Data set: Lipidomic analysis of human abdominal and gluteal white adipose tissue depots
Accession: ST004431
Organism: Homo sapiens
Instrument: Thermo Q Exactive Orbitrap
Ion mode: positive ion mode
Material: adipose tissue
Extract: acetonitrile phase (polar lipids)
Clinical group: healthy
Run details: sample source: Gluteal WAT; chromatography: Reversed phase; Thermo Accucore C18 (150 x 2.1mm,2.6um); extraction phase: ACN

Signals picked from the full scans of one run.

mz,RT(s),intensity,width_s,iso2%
725.5593,669,3.7e5,46,-
902.5181,669,3.3e5,16,-
774.5655,669,3.1e5,8,-
773.0795,669,3.1e5,11,-
935.5310,669,1.9e5,16,-
439.3154,669,1.4e5,183,-
530.4070,669,1.0e5,19,-
817.0627,672,3.2e5,16,-
986.5282,672,2.8e5,19,-
634.5413,672,2.3e5,19,-
880.5363,672,2.3e5,16,-
760.7196,672,2.3e5,16,-
782.0600,672,2.1e5,22,-
908.5151,672,2.0e5,14,-
925.5034,672,1.8e5,11,-
1054.5196,672,1.7e5,19,-
760.7393,672,1.6e5,11,-
417.3015,672,1.6e5,86,-
838.5611,672,1.0e5,40,-
917.5615,675,3.1e5,16,-
892.5298,675,2.6e5,27,-
814.5110,675,2.0e5,11,-
363.2285,675,1.1e5,148,-
333.3006,675,9.8e4,1288,-
734.6402,678,4.9e5,19,-
773.5283,678,4.7e5,16,-
759.6079,678,2.3e5,11,-
968.5578,678,2.3e5,13,-
735.6278,678,2.0e5,11,-
659.4828,678,1.2e5,105,-
520.5096,680,5.6e5,13,-
768.0792,680,2.2e5,13,-
729.5580,680,1.6e5,11,-
767.5402,683,4.4e5,13,-
313.2377,683,1.2e5,892,-
637.4695,683,1.1e5,278,-
736.5282,686,2.3e5,14,-
804.5841,688,2.3e5,16,-
461.3286,688,1.4e5,272,-
830.4935,688,1.3e5,11,-
